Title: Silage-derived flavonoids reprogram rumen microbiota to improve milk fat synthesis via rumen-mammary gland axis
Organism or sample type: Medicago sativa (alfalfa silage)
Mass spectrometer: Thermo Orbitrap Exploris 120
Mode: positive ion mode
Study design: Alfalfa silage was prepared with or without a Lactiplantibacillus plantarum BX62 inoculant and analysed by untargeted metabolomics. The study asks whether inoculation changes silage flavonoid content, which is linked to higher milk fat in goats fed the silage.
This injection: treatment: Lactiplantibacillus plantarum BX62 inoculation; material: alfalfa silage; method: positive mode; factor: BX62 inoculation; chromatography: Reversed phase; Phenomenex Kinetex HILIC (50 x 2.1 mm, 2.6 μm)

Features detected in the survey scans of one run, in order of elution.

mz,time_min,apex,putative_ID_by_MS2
84.0806,0.05,1.3e7,C5H10N+
82.5369,0.30,1.3e7,
73.5317,0.31,1.6e8,
82.5369,0.32,1.0e8,
82.0136,0.32,8.4e7,
201.0969,0.32,3.6e7,
203.1124,0.33,1.2e8,
119.0187,0.33,8.9e7,
74.5304,0.33,7.2e7,
83.5356,0.33,3.0e7,
163.0632,0.33,2.2e7,
144.0558,0.33,1.5e7,
221.0867,0.33,1.2e7,
120.0196,0.33,1.1e7,
124.0241,0.33,2.4e8,
184.0814,0.33,2.0e8,
203.0762,0.33,1.8e8,
161.0656,0.33,1.5e8,
184.0453,0.33,1.5e8,
142.0347,0.33,1.4e8,
101.0081,0.33,1.4e8,
143.0550,0.33,1.3e8,
161.0293,0.33,8.8e7,
261.0302,0.33,8.2e7,
165.0506,0.33,6.7e7,
143.0188,0.33,6.5e7,
325.0101,0.33,3.5e7,
125.0249,0.33,2.9e7,
284.0462,0.33,2.5e7,
186.0427,0.33,2.3e7,
74.0331,0.33,1.9e7,
185.0456,0.33,1.7e7,
82.9975,0.33,1.7e7,
162.0659,0.33,1.6e7,
467.0219,0.33,1.5e7,
326.0112,0.33,1.5e7,
327.0071,0.33,1.3e7,
94.0448,0.33,1.3e7,
326.0931,0.33,1.1e7,
343.0207,0.33,1.0e7,
162.0296,0.33,9.9e6,
73.5317,0.34,5.3e8,
82.5368,0.34,2.1e8,
82.0137,0.34,1.3e8,
243.0196,0.34,7.5e7,
303.0771,0.34,7.3e7,
285.0665,0.34,5.9e7,
74.0321,0.34,5.7e7,
70.0125,0.34,5.0e7,
81.5204,0.34,3.8e7,
71.0290,0.34,3.8e7,
98.9751,0.34,3.5e7,
266.0356,0.34,3.3e7,
258.9972,0.34,3.1e7,
83.0373,0.34,2.7e7,
140.0017,0.34,2.6e7,
345.1241,0.34,1.9e7,
240.9866,0.34,1.9e7,
159.0326,0.34,1.6e7,
225.0089,0.34,1.5e7,
158.9962,0.34,1.4e7,
79.0177,0.34,1.0e7,
301.0442,0.34,1.0e7,
97.9911,0.34,1.0e7,
73.5317,0.34,5.1e8,
123.0402,0.34,3.6e7,
100.0241,0.34,3.6e7,
83.0144,0.34,1.6e7,
82.5369,0.35,1.8e8,
82.0136,0.35,1.2e8,
147.1127,0.35,6.2e7,
133.0970,0.35,2.2e7,
130.0861,0.35,1.0e7,C6H12NO2+
216.0352,0.35,1.2e7,
233.0503,0.35,1.2e7,
278.9519,0.35,1.0e7,
219.0266,0.36,1.3e7,
215.0513,0.36,9.9e6,
112.8957,0.37,1.9e7,
208.9725,0.37,3.1e7,
226.9719,0.37,2.5e7,
136.9401,0.37,1.2e7,
171.0166,0.37,1.1e7,
165.9666,0.37,1.1e7,
104.1068,0.38,3.0e8,
221.1859,0.38,3.6e7,
142.0265,0.38,2.4e7,
166.9506,0.38,2.0e7,
195.9772,0.38,1.9e7,
233.0421,0.39,2.2e8,
156.0420,0.39,9.9e7,
212.1127,0.39,2.2e7,
191.9822,0.39,1.6e7,
185.9983,0.39,1.1e7,
198.0526,0.39,1.0e7,
249.0369,0.39,9.9e6,
104.0706,0.39,6.2e7,
176.0107,0.39,3.6e7,
154.0263,0.39,3.5e7,
182.0574,0.40,2.2e9,
299.1365,0.40,4.9e7,
195.0860,0.40,1.2e7,
325.1520,0.41,6.8e8,C14H26KN2O4+
226.0922,0.41,4.6e7,
277.0766,0.41,2.7e7,
175.0449,0.41,2.3e7,
198.0610,0.41,2.2e7,
105.1101,0.41,1.6e7,
166.0836,0.41,1.3e7,
247.2013,0.41,3.0e8,
287.1963,0.41,1.9e8,C14H27N2O4+
196.0732,0.41,1.8e8,
339.1678,0.41,8.4e7,
242.0698,0.41,2.3e7,
200.0766,0.41,1.9e7,
309.1783,0.41,1.5e7,
272.0802,0.41,1.2e7,
144.1016,0.42,1.3e9,
158.1173,0.42,1.7e8,
72.0807,0.42,7.3e7,
301.2120,0.42,3.4e7,
87.0438,0.42,3.1e7,C4H7O2+
159.0500,0.42,1.7e7,
173.0293,0.42,1.2e7,
289.2119,0.42,1.1e7,
118.0861,0.42,2.3e8,
116.0705,0.42,2.0e8,C5H10NO2+
86.0962,0.42,1.4e8,
104.0705,0.42,1.3e8,
261.2170,0.42,6.7e7,
130.0862,0.42,4.0e7,C6H12NO2+
86.0599,0.42,2.3e7,C4H8NO+
189.0068,0.42,1.6e7,
175.0275,0.42,1.5e7,
213.1231,0.43,1.6e7,
217.1181,0.43,1.4e7,C9H17N2O4+
260.0803,0.43,1.3e7,
70.0651,0.43,1.2e7,
214.0922,0.43,1.0e7,
230.0697,0.43,1.0e7,
150.0581,0.44,4.7e7,
190.0123,0.44,4.2e7,
307.1321,0.44,1.4e7,
220.0368,0.44,1.2e7,
175.0014,0.44,2.0e7,
432.2379,0.44,1.7e7,
416.2606,0.44,1.2e7,
138.0911,0.45,1.8e8,C8H12NO+
182.0808,0.45,6.4e7,Tyrosine; C9H11NO3 [M+H]+
189.1231,0.45,1.4e7,
132.1016,0.45,1.9e9,C6H14NO2+
86.0962,0.45,5.7e8,
121.0646,0.45,3.2e8,C8H9O+
133.1050,0.45,1.2e8,
288.0752,0.45,3.1e7,
419.1700,0.45,2.8e7,
156.0765,0.45,2.8e7,C6H10N3O2+
403.1924,0.45,2.1e7,
270.1446,0.45,1.5e7,
272.0977,0.45,1.4e7,
275.0072,0.46,2.1e7,
358.1971,0.46,1.2e7,
229.1544,0.47,1.0e8,
259.0296,0.47,1.1e7,
90.0548,0.47,1.5e7,
265.0583,0.47,1.4e7,
104.0705,0.48,9.9e7,
253.0946,0.48,2.3e7,
215.1387,0.49,1.6e8,
81.5204,0.50,6.6e7,
166.0859,0.51,2.2e8,
120.0806,0.51,3.2e7,C8H10N+
136.0616,0.51,1.6e8,
73.5317,0.51,4.0e7,
82.5369,0.51,1.7e7,
294.0648,0.53,1.1e7,
500.2069,0.53,9.7e6,
120.0806,0.54,1.4e8,C8H10N+
312.1916,0.54,1.5e7,Val-pro-pro; C15H25N3O4 [M+H]+
534.1911,0.54,1.2e7,
322.0596,0.54,2.2e7,
90.5256,0.54,1.9e7,
116.0706,0.55,7.9e7,
70.0126,0.55,4.0e7,
140.0017,0.55,1.8e7,
81.5204,0.60,5.2e7,
86.0963,0.60,8.7e7,
84.0806,0.60,1.5e7,C5H10N+
103.0540,0.61,2.0e7,
264.0541,0.61,1.6e7,
221.0919,0.61,1.3e7,
369.1117,0.62,2.4e7,
270.1445,0.62,1.8e7,
550.1632,0.62,9.8e6,
166.0858,0.63,2.4e9,
120.0806,0.63,3.6e8,
215.1387,0.63,3.1e8,
229.1544,0.63,1.8e8,
534.1908,0.63,7.8e7,
518.2133,0.63,3.0e7,
